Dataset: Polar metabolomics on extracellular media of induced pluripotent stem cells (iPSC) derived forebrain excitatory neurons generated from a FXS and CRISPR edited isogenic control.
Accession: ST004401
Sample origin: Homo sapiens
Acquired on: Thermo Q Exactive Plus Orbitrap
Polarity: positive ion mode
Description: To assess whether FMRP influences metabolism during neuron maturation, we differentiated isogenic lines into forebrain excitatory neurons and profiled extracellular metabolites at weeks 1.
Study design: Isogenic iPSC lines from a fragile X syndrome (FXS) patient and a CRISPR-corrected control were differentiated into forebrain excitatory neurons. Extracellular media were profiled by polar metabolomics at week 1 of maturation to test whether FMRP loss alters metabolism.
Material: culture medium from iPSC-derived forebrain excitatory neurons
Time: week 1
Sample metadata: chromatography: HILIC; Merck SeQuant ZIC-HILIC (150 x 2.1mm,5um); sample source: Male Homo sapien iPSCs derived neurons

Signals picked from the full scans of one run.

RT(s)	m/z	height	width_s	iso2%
298	91.055	3.1e6	9	-
298	210.050	2.2e6	19	-
298	207.113	1.2e6	16	-
298	102.047	1.0e6	13	-
298	93.070	9.3e5	14	-
298	387.084	7.9e5	13	-
298	156.042	7.7e5	37	-
299	172.106	2.3e6	16	-
299	167.083	1.8e6	17	-
299	140.068	8.7e5	21	-
299	409.066	7.5e5	11	36
299	268.133	6.4e5	20	-
301	120.087	1.5e6	14	-
301	166.096	1.4e6	14	-
301	120.093	7.2e5	11	-
301	148.076	5.9e5	16	-
301	166.106	5.8e5	10	-
302	120.073	5.5e5	17	-
302	166.064	5.4e5	14	-
302	120.067	5.4e5	13	-
308	121.078	7.4e5	7	-
309	234.077	5.3e6	44	-
311	330.059	2.2e6	17	-
311	316.136	1.1e6	22	-
312	294.154	2.1e6	24	-
314	250.051	1.9e6	49	-
314	159.028	1.8e6	17	-
315	137.046	6.4e6	14	-
315	74.097	5.0e6	17	-
315	194.085	9.7e5	30	-
315	112.051	6.9e5	19	-
317	136.062	4.5e6	12	-
317	119.090	8.6e5	72	-
317	72.081	6.4e5	17	-
318	86.097	4.7e6	6	-
318	121.085	1.9e6	12	-
318	98.072	1.3e6	16	-
318	73.077	1.1e6	16	-
318	104.071	1.0e6	19	-
318	112.087	9.2e5	34	-
319	97.076	8.9e5	26	-
321	86.097	1.2e7	6	-
321	74.097	5.4e6	7	-
321	136.062	4.4e6	13	4
321	90.092	1.2e6	29	-
321	144.066	6.1e5	91	-
322	174.076	6.4e5	17	-
322	113.108	5.6e5	30	-
324	104.071	1.2e6	13	-
325	166.086	7.1e7	6	-
325	212.095	2.7e7	53	4
325	118.087	1.8e7	46	-
325	88.076	5.0e6	19	-
325	171.113	4.7e6	91	-
325	470.143	4.2e6	6	-
325	171.149	3.8e6	29	-
325	103.055	2.8e6	4	-
325	224.128	1.8e6	109	-
325	144.982	1.8e6	6	-
325	400.101	1.6e6	6	-
325	130.159	1.4e6	14	-
325	194.118	1.3e6	193	-
325	276.196	1.3e6	33	-
325	170.081	1.1e6	6	-
325	146.980	7.5e5	6	-
327	124.087	2.8e6	6	-
327	73.077	9.1e5	14	-
327	190.107	6.9e5	16	-
328	168.069	2.1e6	30	-
328	139.119	1.5e6	13	-
328	92.111	6.0e5	16	-
329	95.061	9.8e5	33	-
331	168.077	1.6e6	14	-
332	124.087	3.3e6	10	-
334	975.383	6.4e5	11	-
335	86.097	3.8e7	13	-
335	450.193	1.2e6	13	-
337	120.081	6.0e6	6	-
337	133.106	4.5e6	7	-
337	198.087	3.6e6	14	-
337	533.124	1.4e6	10	-
337	204.123	1.2e6	18	-
338	277.062	3.2e6	14	-
338	284.163	1.1e6	14	-
338	239.066	9.7e5	8	-
338	515.161	7.9e5	8	-
338	299.043	6.8e5	8	-
339	239.089	2.4e6	23	-
341	477.204	1.2e8	17	8
341	715.303	4.8e6	16	18
341	99.091	9.9e5	11	-
342	239.106	9.8e8	21	4
342	953.401	7.0e5	21	36
344	86.097	1.5e8	8	-
344	240.104	5.5e6	14	-
344	132.106	1.6e6	18	-
344	99.091	8.5e5	20	-
345	239.147	9.2e5	13	-
345	239.082	9.1e5	23	-
345	152.037	7.5e5	18	-
346	370.200	1.7e7	17	5
346	239.096	4.3e6	11	-
346	239.069	1.5e6	17	-
346	238.987	1.0e6	21	-
348	132.102	2.8e8	18	-
348	239.140	1.3e6	13	-
348	239.086	1.1e6	20	-
348	239.133	9.6e5	18	-
349	86.097	1.9e8	7	-
349	133.105	1.8e7	13	-
349	87.100	1.1e7	17	-
349	79.042	7.9e5	13	-
349	80.050	7.5e5	23	-
351	132.095	7.4e5	13	-
352	173.128	9.3e5	20	-
354	104.053	3.6e6	7	-
355	146.060	2.6e6	7	-
355	88.076	1.7e6	11	-
355	297.159	6.7e5	13	-
356	86.097	1.6e8	8	-
356	737.285	2.6e6	34	24
356	388.157	1.3e6	11	-
356	500.190	1.0e6	11	-
356	132.081	9.2e5	8	-
358	150.058	3.1e7	14	5
358	133.032	1.2e7	14	5
358	443.195	7.1e6	11	4
358	104.053	4.5e6	6	-
358	159.092	1.9e6	9	-
358	130.159	1.6e6	9	-
359	205.097	4.4e7	16	1
359	156.072	1.4e6	14	-
359	102.055	7.4e5	14	-
359	138.049	5.7e5	13	-
359	86.102	5.3e5	20	-
361	188.071	7.1e7	16	1
361	499.187	4.9e6	13	-
361	146.060	3.3e6	11	-
361	118.065	1.6e6	16	-
361	120.081	1.6e6	26	-
361	144.081	1.4e6	16	-
361	132.081	1.2e6	9	-
361	170.060	6.7e5	17	-
361	759.267	5.3e5	9	-
362	261.088	1.2e7	14	5
362	277.062	2.7e6	16	8
362	130.159	2.3e6	22	-
363	127.087	9.0e5	20	-
363	115.087	5.2e5	14	-
365	283.070	7.5e5	19	-
368	249.061	5.4e5	12	-
368	144.066	5.4e5	40	-
369	139.050	2.1e6	13	-
369	113.108	7.9e5	13	-
369	98.072	5.8e5	17	-
371	280.139	3.3e6	16	2
371	302.121	1.5e6	13	-
371	73.077	5.7e5	16	-
374	104.071	1.1e6	45	-
374	147.113	9.7e5	35	-
374	112.087	5.7e5	45	-
375	74.097	4.3e6	26	-
375	206.104	1.3e6	27	-
375	113.108	9.8e5	12	-
375	127.087	9.0e5	29	-
375	115.087	6.7e5	12	-
375	125.071	6.0e5	43	-
375	107.061	5.9e5	37	-
376	131.118	3.6e6	33	-
376	111.056	5.6e5	37	-
378	186.112	6.7e5	32	-
379	95.061	7.9e5	46	-
381	86.097	5.1e6	17	-
381	276.196	9.6e5	37	-
381	176.092	5.5e5	19	-
382	72.081	3.6e6	6	-
382	88.076	2.9e6	32	-
387	119.090	3.3e6	9	-
387	136.062	1.7e6	19	-
387	213.098	1.7e6	53	-
387	168.069	1.5e6	46	-
387	214.091	9.3e5	52	-
387	194.085	8.9e5	49	-
387	128.071	5.7e5	6	-
387	98.072	5.5e5	10	-
387	152.057	5.3e5	16	-
389	72.081	6.3e7	6	-
389	232.118	1.2e6	30	-
391	72.081	9.2e7	6	-
391	118.081	6.2e5	22	-
391	174.039	5.3e5	13	-
392	128.071	2.5e6	7	-
392	162.050	6.9e5	14	-
392	115.087	5.3e5	17	-
394	72.081	1.4e8	16	-
394	80.050	8.0e5	17	-
394	314.138	5.5e5	11	-
395	118.086	2.4e8	16	-
395	123.103	7.4e5	13	-
397	128.071	3.4e6	7	-
397	129.102	1.1e6	9	-
397	159.113	1.0e6	17	-
397	119.084	1.0e6	14	-
397	72.084	7.3e5	11	-
397	73.078	5.5e5	14	-
398	174.076	9.8e6	16	-
398	118.090	1.4e6	14	-
398	118.100	5.4e5	6	-
400	239.106	7.9e7	6	-
400	132.102	3.0e7	6	-
400	86.097	1.9e7	6	-
400	261.088	6.7e6	6	-
400	188.071	4.3e6	6	-
400	166.086	4.0e6	6	-
400	171.113	3.7e6	62	-
400	74.097	3.7e6	6	-
400	205.097	3.5e6	6	-
400	150.058	2.2e6	7	-
400	277.062	1.3e6	6	-
400	179.126	5.4e5	62	-
402	70.066	2.9e7	6	-
402	308.134	1.5e6	17	-
402	113.108	1.2e6	27	-
404	74.097	2.8e6	19	-
404	342.118	1.0e6	16	-
405	116.080	5.4e5	24	-
407	116.030	7.6e5	26	-
407	218.040	5.6e5	19	-
408	70.066	6.5e7	6	-
408	116.063	1.8e6	13	-
408	116.079	1.6e6	10	-
409	116.075	7.8e6	19	-
409	116.066	7.1e6	11	-
409	116.065	2.8e6	11	-
409	160.034	1.7e6	17	-
409	384.144	1.4e6	13	-
409	445.164	5.4e5	36	-
411	368.166	2.7e6	13	18
411	310.107	1.5e6	11	-
411	138.053	1.4e6	17	-
411	192.576	1.2e6	11	-
412	116.071	9.9e8	20	-
412	117.074	5.7e7	20	-
412	157.097	2.2e6	19	-
412	140.068	1.1e6	34	-
412	156.042	6.8e5	9	-
412	98.060	5.7e5	21	-
414	70.066	7.4e7	13	-
414	234.077	5.7e6	34	-
414	121.087	2.0e6	17	-
414	198.089	8.1e5	16	-
414	71.063	6.1e5	14	-
415	116.074	6.1e6	17	73
415	116.078	2.1e6	13	-
415	116.110	1.2e6	20	-
415	116.085	1.0e6	14	-
417	70.068	5.2e5	13	-
418	116.067	6.7e6	13	-
418	136.076	3.5e6	16	-
419	240.095	1.0e7	16	-
419	182.081	9.0e6	16	-
419	165.055	2.6e6	16	-
419	123.044	1.3e6	17	-
419	262.077	8.1e5	17	-
419	147.044	7.6e5	16	-
419	256.069	7.0e5	16	-
419	283.132	6.2e5	20	-
421	250.051	1.7e6	73	-
421	119.049	7.9e5	19	-
421	91.055	6.9e5	14	-
422	72.081	3.4e6	9	-
422	86.097	2.6e6	16	-
422	117.068	2.3e6	11	-
422	239.106	1.6e6	66	-
424	218.113	9.2e6	19	-
424	130.050	5.3e5	19	-
427	201.087	8.3e5	19	-
431	122.081	3.8e6	13	2
431	104.071	1.1e6	13	-
434	130.159	9.2e5	25	-
435	136.062	1.1e6	9	-
435	90.092	9.0e5	43	-
435	95.061	5.7e5	29	-
437	162.112	1.1e8	14	1
437	132.102	2.9e6	6	-
437	123.041	7.4e5	33	18
437	128.954	5.4e5	14	-
438	117.074	2.6e6	14	-
440	74.097	4.5e6	24	-
440	86.097	2.1e6	42	-
440	104.071	9.4e5	9	-
444	166.053	5.5e5	14	-
448	74.097	4.4e6	19	-
450	136.062	1.8e6	20	-
450	255.101	7.1e5	12	-
451	115.087	6.1e5	32	-
454	168.077	1.3e7	12	-
454	297.111	6.8e5	13	-
455	132.102	3.0e6	9	-
455	380.166	7.6e5	12	-
457	294.118	1.4e7	12	2
457	276.108	8.4e5	12	-
457	189.123	6.2e5	26	-
458	174.076	1.4e6	23	-
458	128.071	8.8e5	22	-
461	132.102	3.1e6	17	-
463	239.139	5.9e5	38	-
464	282.118	1.4e7	12	2
464	136.062	1.7e6	9	-
464	264.108	1.0e6	14	-
464	381.129	7.6e5	9	-
466	74.097	4.4e6	4	-
466	205.068	2.7e6	12	-
466	74.061	2.4e6	6	-
466	252.108	1.3e6	10	-
467	113.108	7.4e5	22	-
470	74.061	1.2e7	4	-
470	102.055	8.1e6	6	-
470	304.100	4.7e6	12	2
470	88.076	2.9e6	40	-
470	104.071	1.0e6	27	-
470	90.092	8.2e5	58	-
474	74.097	4.3e6	6	-
476	132.066	2.8e6	4	-
476	106.087	8.2e5	10	-
476	86.060	6.6e5	7	-
477	120.066	1.1e8	13	1
477	212.095	2.9e7	40	5
477	74.061	2.8e7	13	-
477	146.081	8.1e5	17	-
479	102.055	2.8e7	12	-
479	168.069	1.3e6	32	-
479	157.080	9.4e5	6	-
479	84.045	9.2e5	14	-
479	194.085	8.4e5	32	-
479	70.066	6.8e5	10	-
479	203.053	6.1e5	20	-
479	125.071	5.9e5	19	-
480	297.111	1.0e6	13	5
480	235.080	8.1e5	29	-
480	120.061	7.1e5	16	-
480	140.068	6.7e5	27	-
480	97.076	6.0e5	29	-
481	86.097	2.0e6	20	-
481	106.087	1.0e6	14	-
481	164.029	9.2e5	24	-
483	132.102	2.7e6	14	-
483	72.081	1.5e6	13	-
483	292.103	7.2e5	13	-
484	234.077	1.1e7	30	-
486	86.061	3.8e6	9	-
486	258.110	1.8e6	13	-
487	132.066	3.2e7	14	1
487	318.129	1.0e6	30	-
489	111.075	1.1e6	10	-
489	280.092	8.4e5	12	-
489	114.055	7.2e5	17	-
490	132.077	8.3e6	13	1
490	111.056	1.2e6	9	-
490	93.045	7.4e5	59	-
492	90.055	7.0e6	6	-
492	104.107	9.1e5	23	-
493	178.059	7.3e6	17	-
493	309.129	1.3e6	14	-
493	95.061	1.2e6	30	-
494	72.081	1.4e6	14	-
496	86.061	1.5e6	7	-
497	111.056	2.5e6	7	-
497	159.149	1.4e6	19	-
497	83.061	1.3e6	20	-
497	113.108	7.0e5	16	-
500	169.058	4.8e6	14	-
500	111.075	1.1e6	7	-
500	151.048	9.8e5	16	-
500	152.032	6.2e5	14	-
502	130.050	7.0e7	16	1
502	131.118	2.1e6	51	-
502	86.097	1.7e6	7	-
502	191.040	8.7e5	16	-
503	171.076	1.9e6	16	-
503	85.048	7.1e5	16	-
503	148.073	5.9e5	13	-
504	147.076	6.9e7	16	1
504	148.080	3.9e6	16	2
504	101.071	1.7e6	14	-
506	74.097	4.9e6	42	-
506	72.081	1.3e6	16	-
506	129.066	8.2e5	20	-
507	84.045	1.5e7	16	-
507	268.102	8.0e5	14	-
507	112.087	7.6e5	36	-
510	116.071	3.5e6	9	-
510	132.102	2.4e6	23	-
510	86.097	1.7e6	13	-
510	133.061	1.0e6	16	-
510	113.108	7.7e5	13	-
512	365.105	5.2e6	17	3
512	576.193	1.5e6	20	5
516	129.066	1.0e6	19	-
519	95.061	1.2e6	17	-
